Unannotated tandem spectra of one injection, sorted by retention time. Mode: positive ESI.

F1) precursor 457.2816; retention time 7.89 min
strong (>30%): 101.059 111.042 129.054 211.130
medium (5-30%): 102.061 111.012 120.088 127.034 130.057 141.084 147.058 147.119 171.009 179.994 180.111 193.118 212.131 229.141 229.239 230.141 247.154 257.141 259.170 311.240 322.265 329.231
weak (<5%): 129.125 339.213 347.260 403.145 455.304 455.401

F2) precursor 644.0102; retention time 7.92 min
strong (>30%): 641.432 641.929
medium (5-30%): 149.040 166.983 217.109 239.169 257.228 355.205 361.175 377.302 381.134 401.205 462.252 506.779 535.308 589.384 600.433 642.435
weak (<5%): 121.006 161.107 171.015 229.012 263.129 289.107 303.073 307.147 332.040 345.112 473.741 539.262 582.098 586.411 611.029 629.334 641.362 644.001

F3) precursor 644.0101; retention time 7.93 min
strong (>30%): 641.434 641.934
medium (5-30%): 119.050 161.065 166.157 222.099 236.908 239.142 251.050 281.095 290.847 305.150 311.285 331.214 332.288 340.169 352.179 358.247 407.116 417.223 446.212 456.272 478.341 481.272 487.278 489.190 494.039 494.094 534.294 549.481 556.239 569.197 571.441 588.130 601.398 642.433

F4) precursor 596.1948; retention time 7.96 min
strong (>30%): 191.141 596.192
medium (5-30%): 175.109 177.087 192.143 249.143 281.153 323.194 338.219 383.220 406.058 446.086 447.094 540.127 541.134
weak (<5%): 135.081 166.978 169.983 189.121 219.083 221.098 226.000 235.116 251.141 253.160 254.080 291.155 324.205 337.207 355.172 383.165 390.026 407.060 415.190 448.081 542.123

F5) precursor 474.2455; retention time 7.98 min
strong (>30%): 173.129 191.142 418.180 474.251
medium (5-30%): 116.051 123.078 131.086 132.086 151.993 152.012 174.130 181.107 192.149 207.115 211.114 223.110 226.122 264.849 287.240 324.139 347.734 363.132 363.172 369.248 397.215 405.212 418.055 418.950 419.161 419.204 419.394 420.164 420.198 471.332 472.221 472.335

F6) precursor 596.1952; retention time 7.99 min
strong (>30%): 191.142 596.196
medium (5-30%): 105.104 106.081 122.070 135.079 165.091 175.105 191.101 192.150 209.078 215.074 223.145 239.104 243.141 255.097 289.145 291.154 291.179 311.160 311.288 317.078 327.173 335.208 336.324 363.223 365.207 383.225 384.215 415.192 446.085 470.830 484.074 540.126 541.223 542.130

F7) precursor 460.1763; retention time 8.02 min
strong (>30%): 209.134 237.127 293.188
medium (5-30%): 103.056 106.072 133.096 156.099 167.081 169.100 172.120 175.091 179.072 181.071 183.168 192.054 195.078 210.134 215.142 221.089 222.103 238.135 299.058 300.010 320.148 351.193 356.110 356.349 358.114 388.275
weak (<5%): 105.061 144.059 222.071 292.177 300.055 301.074 357.065

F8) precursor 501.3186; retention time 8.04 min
strong (>30%): 501.318
medium (5-30%): 188.112 219.083 229.158 233.096 247.075 275.149 279.098 303.143 446.090
weak (<5%): 111.965 153.038 174.098 184.915 189.126 190.089 191.083 193.066 193.147 204.065 205.133 224.050 230.167 242.167 247.133 255.212 262.127 281.092 289.172 289.199 290.202 297.199 375.280 403.821 429.120 447.084

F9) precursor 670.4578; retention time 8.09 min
strong (>30%): 102.064 115.083 184.070 186.122 226.883 255.163 279.153 284.802 295.157 313.018 339.197 351.277 353.147 353.305 368.743 375.296 387.312 419.136 456.496 497.344 505.173 505.277 561.341 572.494 575.192 589.343 622.030 661.271 667.382
medium (5-30%): 343.222 352.160 447.295 452.302 503.292 541.288 573.471

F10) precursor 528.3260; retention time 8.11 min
strong (>30%): 105.066 185.080
medium (5-30%): 103.046 145.094 167.066 168.069 186.082 209.120 210.140 224.096 225.131 251.140 252.131 257.104 261.220 327.263 339.121 355.208 363.064 363.246 439.316 446.204 448.233 459.129 525.338
weak (<5%): 327.167

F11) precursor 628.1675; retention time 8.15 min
strong (>30%): 191.141 628.165
medium (5-30%): 107.974 135.070 136.079 148.022 156.076 165.034 166.086 175.135 184.889 192.150 203.027 208.078 223.106 251.072 266.212 267.091 267.116 279.140 299.204 309.183 311.096 311.119 311.195 316.111 321.182 340.086 340.166 371.143 381.273 419.120 543.028 550.088 572.390 625.064

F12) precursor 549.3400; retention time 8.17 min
strong (>30%): 139.070 167.067 185.078 437.216 439.232 491.344 549.338
medium (5-30%): 95.057 165.057 168.072 183.063 184.084 197.095 201.075 201.145 225.110 243.080 245.095 250.115 265.060 308.143 310.115 317.165 319.198 325.086 377.187 378.206 379.199 380.209 385.268 438.234 440.229 466.312 490.246 493.998 502.441

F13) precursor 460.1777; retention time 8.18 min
strong (>30%): 189.126 237.127 404.119
medium (5-30%): 145.099 159.077 173.096 174.105 195.086 209.133 219.123 238.128 300.043 348.053 399.797 406.139 460.176
weak (<5%): 160.082 181.101 190.128 196.081 205.104 222.100 224.160 238.107 238.214 279.165 279.186 290.191 293.187 321.095 326.069 356.110 357.131 404.050 405.103 458.370

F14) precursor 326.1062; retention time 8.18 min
strong (>30%): 165.979 199.967
medium (5-30%): 109.099 113.026 121.098 125.078 135.110 166.980 167.960 177.159 200.955 201.955 267.285
weak (<5%): 275.941

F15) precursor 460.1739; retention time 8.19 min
strong (>30%): 189.126 237.127
medium (5-30%): 119.084 153.068 157.098 167.986 178.119 196.084 201.132 220.120 224.113 225.077 225.096 238.125 245.145 260.013 294.999 300.068 322.221 331.806 356.097 404.112 405.111 458.238 460.171
weak (<5%): 190.076 193.022 197.097 199.895 222.097 239.129 240.958 291.117 365.784 376.199 458.373

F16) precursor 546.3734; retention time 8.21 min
strong (>30%): 121.051 135.086 138.064 139.068 161.100 163.025 165.043 167.076 176.089 183.070 201.080 245.142 249.068 255.079 260.187 275.150 318.208 331.068 339.815 358.175 361.220 376.261 378.318 432.251 434.228 434.254 435.216 436.272 472.204 489.332 491.317 539.275 543.422 544.363 544.416 544.455

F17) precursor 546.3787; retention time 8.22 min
strong (>30%): 165.052 183.061 546.383
medium (5-30%): 105.068 119.050 126.091 138.056 167.100 184.875 185.076 191.082 195.085 201.070 224.230 233.207 252.116 319.153 355.288 363.037 365.364 377.192 378.156 389.254 395.142 432.220 432.268 434.259 437.149 437.189 489.313 490.305 494.030 529.288 533.259 543.434 544.365

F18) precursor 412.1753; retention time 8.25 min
strong (>30%): 189.128
medium (5-30%): 161.086 174.112 190.111 190.133 252.145 300.045 330.174 331.209 334.229 356.069 356.121 357.102 358.082
weak (<5%): 147.085 148.092 149.097 155.143 156.054 159.979 161.126 175.106 175.136 187.067 189.008 191.146 231.161 246.200 271.154 301.069 301.156 321.219 355.774 356.186 357.143 409.289

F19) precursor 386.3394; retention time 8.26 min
strong (>30%): 95.042 177.166 184.089 223.062 304.246 304.270 305.282 338.358 369.185 384.361
medium (5-30%): 109.105 121.092 167.968 171.106 175.151 184.886 185.117 186.883 230.186 276.992 289.104 305.232 306.249 326.902

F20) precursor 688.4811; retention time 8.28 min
strong (>30%): 447.287 549.467
medium (5-30%): 97.111 99.078 117.072 117.091 121.099 133.087 150.004 175.128 215.134 217.090 232.105 239.228 279.081 331.207 350.274 366.052 389.213 389.245 428.915 445.249 446.256 503.311 505.326 526.356 549.371 549.539 550.451 563.334 563.376 591.647 621.325 642.340 663.329 685.462

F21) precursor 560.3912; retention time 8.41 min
strong (>30%): 560.384
medium (5-30%): 163.108 173.130 190.123 208.132 216.095 218.112 234.115 236.125 254.134 305.178 386.226 388.243 448.266 449.262 500.368 501.363 558.364
weak (<5%): 107.048 173.164 180.134 193.046 209.127 232.129 235.113 237.126 252.129 255.202 277.123 304.170 306.180 389.238 449.152 498.364 499.354 502.358

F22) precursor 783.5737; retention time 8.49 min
strong (>30%): 393.295 413.267
medium (5-30%): 157.127 171.008 184.072 189.017 262.160 282.173 301.139 391.276 394.254 394.297 414.270 415.273
weak (<5%): 147.066 163.153 173.125 180.083 302.114 342.090 351.085 372.142 376.099 384.258 386.117 392.280 396.173 413.208 448.011 455.294 535.042 549.498 647.409 701.459 779.522 781.969

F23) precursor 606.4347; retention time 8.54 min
strong (>30%): 258.150 276.158 277.161 295.200 322.163 336.181 364.169 434.296 606.438
medium (5-30%): 149.095 152.104 173.131 177.087 177.165 190.117 190.135 207.130 209.132 217.114 217.160 234.144 235.130 241.116 259.146 294.170 295.153 308.189 337.179 356.109 382.177 383.194 435.271 494.299 496.289 554.232 560.340

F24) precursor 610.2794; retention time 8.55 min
strong (>30%): 295.205
medium (5-30%): 189.126 217.158 296.208 356.111 610.277
weak (<5%): 149.096 161.123 207.004 235.133 239.137 258.146 276.156 277.159 279.171 281.156 289.089 297.210 300.051 316.078 323.161 344.191 357.119 387.230 388.232 435.293 443.292 444.296 554.220 555.211 607.444

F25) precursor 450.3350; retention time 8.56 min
strong (>30%): 450.339
medium (5-30%): 368.258 369.260
weak (<5%): 121.099 134.092 150.089 155.109 165.085 167.996 176.140 180.098 191.136 193.081 197.135 201.125 207.026 218.161 221.094 259.051 267.091 296.182 312.972 329.108 329.822 336.159 352.222 369.218 370.251 370.286 371.997 411.129 434.316 448.207

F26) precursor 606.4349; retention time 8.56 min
strong (>30%): 258.147 276.160 295.205 322.159 336.180 606.430
medium (5-30%): 144.088 177.085 189.124 190.118 217.128 217.157 218.127 225.119 234.159 235.127 235.184 245.107 259.157 264.114 277.155 281.158 294.170 295.158 316.079 323.165 337.184 356.105 364.169 382.187 434.291 443.288 494.295 554.210
weak (<5%): 415.300 435.332

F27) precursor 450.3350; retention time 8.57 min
strong (>30%): 450.336
medium (5-30%): 135.114 136.083 167.993 177.159 182.118 210.110 210.135 218.144 237.057 241.116 254.245 264.151 280.142 285.814 294.177 301.152 352.146 367.257 368.258 369.250 447.365 448.388
weak (<5%): 191.137 273.128 281.156 282.276 336.111 336.848 357.215

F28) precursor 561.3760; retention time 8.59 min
strong (>30%): 237.117 377.176 561.373
medium (5-30%): 100.109 133.095 162.089 169.985 171.111 181.114 190.904 195.073 209.114 219.175 234.105 235.137 237.151 246.188 247.206 251.049 258.108 287.161 294.167 318.195 331.209 339.162 352.191 355.336 378.193 433.266 434.302 449.240 451.269 541.393 558.448 559.396 559.440

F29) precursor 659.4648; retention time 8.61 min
strong (>30%): 239.087 659.458
medium (5-30%): 103.049 181.087 195.100 196.104 210.073 213.255 221.080 224.152 238.115 257.099 271.950 303.156 306.210 323.303 331.195 332.202 333.138 334.134 353.203 357.240 382.264 386.233 392.382 417.299 464.315 465.340 487.304 487.343 548.363 599.431 600.421 601.447 610.273 657.489

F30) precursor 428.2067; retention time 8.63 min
strong (>30%): 191.142 260.015 316.085 372.136 428.202
medium (5-30%): 97.100 109.060 121.097 123.085 135.081 149.094 150.099 163.112 166.984 167.995 168.992 175.112 205.164 214.002 261.018 262.013 263.187 299.236 317.077 318.071 324.114 373.153 374.138 393.364 411.364
weak (<5%): 163.086 183.117 192.151 316.020 318.124 338.310

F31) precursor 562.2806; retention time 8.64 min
strong (>30%): 247.204
medium (5-30%): 233.152 248.208 356.113 395.291 562.284
weak (<5%): 147.116 189.128 190.136 191.141 192.143 201.131 213.129 227.103 231.173 233.189 251.041 283.159 300.048 339.226 340.244 377.190 381.274 396.309 506.221

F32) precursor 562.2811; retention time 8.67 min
strong (>30%): 247.204
medium (5-30%): 189.129 233.151 248.209 356.116 395.294 562.277
weak (<5%): 147.116 190.137 191.140 231.174 251.040 252.051 265.150 300.047 316.085 339.230 353.287 357.115 358.104 381.277 396.297 506.222 507.217 559.379 560.378

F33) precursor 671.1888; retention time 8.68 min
strong (>30%): 504.200 505.204
medium (5-30%): 175.111 191.141 314.062 330.095 356.108 506.200
weak (<5%): 105.070 127.036 147.075 167.995 210.076 210.097 225.090 239.087 253.155 281.152 286.025 294.309 299.258 315.065 323.193 331.095 337.216 342.017 355.100 355.238 357.115 369.205 392.072 428.312 448.147 449.139 498.332 507.192

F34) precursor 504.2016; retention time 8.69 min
strong (>30%): 175.112 251.044
medium (5-30%): 121.094 148.074 174.053 176.029 179.106 184.876 191.139 192.161 208.173 210.064 225.128 226.089 259.145 265.106 266.130 276.163 281.156 308.110 309.178 309.231 314.072 321.164 330.097 333.202 338.222 356.101 363.008 377.196 392.068 423.347 448.141 450.145 499.548 504.202

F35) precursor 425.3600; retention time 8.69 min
strong (>30%): 425.358
medium (5-30%): 130.170 137.126 140.994 163.072 191.142 207.174 218.125 220.045 259.161 260.025 294.221 295.194 330.218 331.116 342.239 372.135 372.205 394.130
weak (<5%): 176.872 215.120

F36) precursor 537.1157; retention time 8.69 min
strong (>30%): 314.065 370.128
medium (5-30%): 133.100 145.104 147.086 167.991 203.138 207.994 233.032 282.267 315.065 316.062 317.057 332.291 371.134 372.123 534.517
weak (<5%): 156.026 162.120 169.967 190.123 204.146 206.112 207.094 214.988 231.006 235.056 299.300 313.050 318.797 319.178 332.128 364.242 373.119 402.803 430.208

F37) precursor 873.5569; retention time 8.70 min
strong (>30%): 873.559
weak (<5%): 134.091 135.117 167.093 184.068 184.897 185.990 193.198 199.956 201.955 217.088 223.130 244.235 262.904 267.170 302.009 317.157 327.161 356.231 387.248 392.163 415.163 430.094 451.228 469.255 526.126 571.284 589.324 641.515 643.376 647.183 680.430 702.381 813.451 840.574 871.598

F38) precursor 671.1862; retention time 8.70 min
strong (>30%): 504.194 505.192
medium (5-30%): 109.026 149.044 175.114 191.142 225.057 285.236 299.250 313.231 343.020 355.059 355.244 356.111 359.001 369.234 369.259 506.202 610.468
weak (<5%): 127.040 151.051 167.059 168.048 223.085 269.985 281.039 283.072 286.995 299.045 330.090 356.178 357.254 360.010 360.032 362.019 429.078

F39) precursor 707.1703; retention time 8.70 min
strong (>30%): 707.166
medium (5-30%): 137.027 223.059 224.066 225.048 285.004 299.059 300.056 343.019 355.066 356.068 357.072 361.019 403.205 453.223 454.237 563.494 579.361 580.381 705.514
weak (<5%): 151.031 169.959 197.132 207.029 224.171 251.054 282.046 297.084 327.073 335.209 378.161 417.038 429.096 507.271 595.336 698.261

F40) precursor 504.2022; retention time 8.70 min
strong (>30%): 251.047
medium (5-30%): 154.004 175.112 177.131 184.079 191.144 207.998 225.098 252.039 255.145 278.108 279.935 286.079 297.053 299.123 314.058 363.163 369.206 377.139 377.198 378.210 389.221 390.216 391.238 399.145 434.355 447.261 457.276 487.310 502.357
weak (<5%): 391.190 466.268

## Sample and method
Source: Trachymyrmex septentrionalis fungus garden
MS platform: maXis
Preparation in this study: Fungus gardens extracted with dichloromethane:methanol 2:1; UltiMate 3000 UPLC, Kinetex C18 1.7 um 50x2.1 mm column, maXis Q-TOF, ESI positive.
Extract: dichloromethane-methanol 2:1
Material: fungus garden
Latitude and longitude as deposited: 34.39 N, 79.00 W
Method: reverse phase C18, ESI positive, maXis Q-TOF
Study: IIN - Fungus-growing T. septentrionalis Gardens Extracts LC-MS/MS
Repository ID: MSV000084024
